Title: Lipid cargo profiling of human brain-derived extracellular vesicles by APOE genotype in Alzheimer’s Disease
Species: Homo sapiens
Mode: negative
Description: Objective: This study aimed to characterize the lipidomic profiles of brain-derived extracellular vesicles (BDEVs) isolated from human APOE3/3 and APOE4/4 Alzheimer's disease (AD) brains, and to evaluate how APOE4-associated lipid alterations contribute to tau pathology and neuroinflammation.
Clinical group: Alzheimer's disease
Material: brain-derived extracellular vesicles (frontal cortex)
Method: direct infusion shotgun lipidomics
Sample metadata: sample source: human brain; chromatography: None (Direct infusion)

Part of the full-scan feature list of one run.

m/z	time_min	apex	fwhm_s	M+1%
641.949	3.57	1.1e5	7	-
791.940	3.58	1.4e5	5	-
714.501	3.58	1.4e5	18	-
960.937	3.58	1.2e5	9	-
843.520	3.58	1.0e5	4	-
930.637	3.58	9.3e4	13	-
728.526	3.58	9.2e4	10	-
750.507	3.59	1.7e5	3	-
795.598	3.59	1.0e5	4	-
772.515	3.59	9.5e4	4	-
893.433	3.60	1.7e5	20	-
976.426	3.60	1.4e5	38	-
954.844	3.60	1.1e5	8	-
934.945	3.60	9.2e4	14	-
710.448	3.61	9.0e4	5	-
943.430	3.62	9.2e4	4	-
741.505	3.64	1.2e5	22	-
640.348	3.64	9.1e4	9	-
752.552	3.65	1.6e5	14	-
959.928	3.65	1.2e5	23	-
907.536	3.65	1.2e5	14	-
843.539	3.65	1.0e5	4	-
580.964	3.65	9.4e4	8	-
936.844	3.65	1.0e5	6	-
745.560	3.67	1.3e5	17	-
861.663	3.67	1.0e5	20	-
687.608	3.69	1.0e5	4	-
901.629	3.69	1.0e5	6	-
872.569	3.69	9.6e4	4	-
863.640	3.70	1.3e5	12	-
902.605	3.70	1.3e5	11	-
798.565	3.71	1.2e5	13	-
741.944	3.72	1.1e5	16	-
876.937	3.72	9.8e4	4	-
870.557	3.72	9.1e4	15	-
792.555	3.72	3.0e5	4	-
842.628	3.72	1.1e5	4	-
608.953	3.72	9.9e4	3	-
717.942	3.72	9.7e4	13	-
614.529	3.72	9.5e4	28	-
726.441	3.72	9.5e4	12	-
748.989	3.73	1.6e5	35	-
682.574	3.73	1.2e5	7	-
641.949	3.73	1.0e5	5	-
744.484	3.73	9.7e4	12	-
810.565	3.74	3.9e5	12	-
659.577	3.74	1.1e5	5	-
754.577	3.74	1.1e5	9	-
922.658	3.74	1.1e5	9	-
759.494	3.74	9.8e4	7	-
617.949	3.75	1.3e5	12	-
584.953	3.75	1.3e5	13	-
891.928	3.75	1.3e5	15	-
866.506	3.77	9.8e4	13	-
760.488	3.78	1.3e5	11	-
587.319	3.78	1.2e5	32	-
589.498	3.78	1.1e5	14	-
634.949	3.78	9.7e4	10	-
687.608	3.78	9.4e4	4	-
934.945	3.78	8.8e4	12	-
699.479	3.79	1.1e5	5	-
752.560	3.80	2.0e5	18	55
782.498	3.80	1.8e5	13	-
820.549	3.80	1.2e5	6	-
889.578	3.80	1.2e5	22	-
593.452	3.80	1.1e5	11	-
798.565	3.80	1.0e5	10	-
624.955	3.80	9.1e4	9	-
761.494	3.80	9.0e4	5	-
859.530	3.81	2.5e5	17	-
909.428	3.81	1.1e5	19	-
710.447	3.81	1.1e5	7	-
731.488	3.81	1.1e5	3	-
915.645	3.81	9.3e4	10	-
885.596	3.81	9.2e4	11	-
777.529	3.81	9.1e4	3	-
792.556	3.82	2.8e5	8	-
858.625	3.82	1.4e5	29	-
791.941	3.82	1.3e5	5	-
647.467	3.82	1.1e5	9	-
570.466	3.82	9.7e4	4	-
841.933	3.82	9.3e4	4	-
752.559	3.86	1.3e5	3	-
954.845	3.86	1.2e5	9	-
810.565	3.86	4.2e5	10	-
850.559	3.87	7.0e5	4	-
687.608	3.87	1.2e5	5	-
834.489	3.87	1.1e5	3	-
850.648	3.87	1.0e5	6	-
643.556	3.87	1.0e5	8	-
959.929	3.87	1.0e5	4	-
828.534	3.89	9.4e4	5	-
715.005	3.90	1.1e5	8	-
656.558	3.90	1.1e5	8	-
773.555	3.90	1.0e5	11	-
833.648	3.90	9.5e4	3	-
560.456	3.93	9.9e4	7	-
843.436	3.93	1.0e5	4	-
614.529	3.93	9.2e4	6	-
745.560	3.96	1.0e5	3	-
